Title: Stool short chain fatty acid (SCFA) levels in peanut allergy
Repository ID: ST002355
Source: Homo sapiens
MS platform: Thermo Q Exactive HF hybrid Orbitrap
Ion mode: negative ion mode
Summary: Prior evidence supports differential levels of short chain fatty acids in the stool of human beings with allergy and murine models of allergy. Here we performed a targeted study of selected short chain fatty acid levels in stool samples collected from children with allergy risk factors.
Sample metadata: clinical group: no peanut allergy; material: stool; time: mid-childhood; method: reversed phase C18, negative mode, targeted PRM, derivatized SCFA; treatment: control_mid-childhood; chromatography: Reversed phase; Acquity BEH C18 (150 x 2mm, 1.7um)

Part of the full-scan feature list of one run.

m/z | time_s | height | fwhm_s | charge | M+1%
336.0758 | 483 | 1.1e4 | 3 | - | -
393.1721 | 483 | 1.0e4 | 13 | - | -
376.1517 | 483 | 8.9e3 | 2 | - | -
245.1392 | 483 | 7.1e3 | 9 | - | -
255.0695 | 483 | 5.8e3 | 3 | - | -
156.0656 | 483 | 5.5e3 | 1 | - | -
190.9466 | 483 | 1.0e4 | 4 | - | -
438.8740 | 483 | 9.0e3 | 4 | - | -
316.8969 | 483 | 8.5e3 | 6 | - | -
318.8749 | 483 | 7.8e3 | 62 | - | -
174.9966 | 484 | 1.6e4 | 9 | - | -
265.1480 | 484 | 1.5e4 | 11 | - | -
379.1562 | 484 | 1.4e4 | 2 | - | -
314.8740 | 484 | 1.0e4 | 5 | - | -
468.8969 | 484 | 6.9e3 | 4 | - | -
395.2076 | 484 | 1.2e4 | 1 | - | -
362.8756 | 484 | 1.1e4 | 68 | - | -
365.1405 | 484 | 8.6e3 | 18 | - | -
288.9365 | 484 | 2.1e4 | 2 | - | -
339.0875 | 484 | 2.1e4 | 4 | - | -
320.8910 | 484 | 1.2e4 | 17 | - | -
364.1344 | 484 | 1.0e4 | 2 | - | -
176.8165 | 485 | 2.1e4 | 7 | - | -
307.0315 | 485 | 2.0e4 | 5 | - | -
305.0335 | 485 | 2.0e4 | 5 | - | -
313.1234 | 485 | 1.5e4 | 3 | - | -
289.1000 | 485 | 2.1e4 | 4 | - | -
263.1570 | 485 | 1.7e4 | 4 | - | -
401.0275 | 485 | 1.6e4 | 4 | - | -
150.9459 | 485 | 1.1e4 | 4 | - | -
361.0823 | 485 | 2.2e4 | 4 | - | -
172.0971 | 485 | 1.9e4 | 2 | - | -
211.1276 | 485 | 1.9e4 | 2 | - | -
427.9885 | 485 | 1.9e4 | 5 | - | -
220.9128 | 485 | 1.6e4 | 14 | - | -
263.0054 | 485 | 1.4e4 | 4 | - | -
400.0142 | 485 | 1.4e4 | 4 | - | -
357.1861 | 485 | 1.3e4 | 3 | - | -
180.9293 | 485 | 1.0e4 | 9 | - | -
283.9134 | 486 | 1.9e4 | 5 | - | -
228.9630 | 486 | 1.5e4 | 5 | - | -
318.9998 | 486 | 1.4e4 | 5 | - | -
174.9140 | 486 | 1.4e4 | 7 | - | -
273.9184 | 486 | 1.3e4 | 8 | - | -
324.9986 | 486 | 1.7e4 | 5 | - | -
286.9084 | 486 | 1.6e4 | 5 | - | -
361.9981 | 486 | 1.6e4 | 4 | - | -
344.1619 | 486 | 1.5e4 | 14 | - | -
223.0853 | 487 | 1.3e4 | 2 | - | -
185.9153 | 487 | 1.1e4 | 19 | - | -
265.8898 | 487 | 1.6e4 | 4 | - | -
358.1414 | 487 | 1.0e4 | 4 | - | -
327.1273 | 487 | 1.5e4 | 6 | - | -
291.8837 | 487 | 1.0e4 | 4 | - | -
182.8994 | 487 | 1.0e4 | 5 | - | -
200.9857 | 488 | 9.2e3 | 4 | - | -
400.9096 | 488 | 8.1e3 | 4 | - | -
228.9934 | 488 | 7.9e3 | 3 | - | -
305.9176 | 488 | 7.6e3 | 3 | - | -
337.8890 | 488 | 6.8e3 | 3 | - | -
168.0294 | 488 | 1.5e4 | 4 | - | -
261.8510 | 488 | 1.5e4 | 3 | - | -
255.9218 | 488 | 1.5e4 | 47 | - | -
174.9961 | 488 | 1.3e4 | 4 | - | -
403.8785 | 488 | 1.1e4 | 4 | - | -
482.1571 | 488 | 8.0e3 | 2 | - | -
185.0061 | 488 | 7.7e3 | 3 | - | -
398.8866 | 488 | 7.1e3 | 3 | - | -
217.8653 | 488 | 1.6e4 | 6 | - | -
265.9105 | 488 | 1.5e4 | 4 | - | -
287.9057 | 488 | 6.7e3 | 2 | - | -
163.8965 | 489 | 1.9e4 | 3 | - | -
332.1843 | 489 | 1.4e4 | 2 | - | -
308.1253 | 489 | 1.3e4 | 2 | - | -
209.8333 | 489 | 1.0e4 | 2 | - | -
323.9004 | 489 | 1.0e4 | 3 | - | -
279.9548 | 489 | 8.8e3 | 2 | - | -
224.9214 | 489 | 7.8e3 | 4 | - | -
299.0959 | 489 | 7.6e3 | 3 | - | -
250.8874 | 489 | 1.6e4 | 3 | - | -
433.8713 | 489 | 1.5e4 | 3 | - | -
378.1898 | 489 | 1.2e4 | 2 | - | -
297.9007 | 489 | 1.2e4 | 3 | - | -
271.1011 | 489 | 8.6e3 | 2 | - | -
369.9059 | 489 | 8.5e3 | 2 | - | -
321.1919 | 489 | 7.2e3 | 2 | - | -
179.9019 | 489 | 4.9e3 | 2 | - | -
198.9222 | 489 | 1.1e4 | 5 | - | -
230.8995 | 489 | 1.0e4 | 4 | - | -
167.8359 | 489 | 9.9e3 | 2 | - | -
313.1649 | 489 | 9.0e3 | 2 | - | -
364.8779 | 489 | 8.6e3 | 2 | - | -
267.8481 | 489 | 8.5e3 | 4 | - | -
190.9039 | 489 | 7.9e3 | 2 | - | -
386.8624 | 489 | 5.4e3 | 2 | - | -
244.8878 | 489 | 5.1e3 | 2 | - | -
241.8824 | 489 | 1.4e4 | 4 | - | -
265.8509 | 489 | 1.3e4 | 4 | - | -
312.0993 | 489 | 9.3e3 | 3 | - | -
169.8329 | 489 | 8.8e3 | 2 | - | -
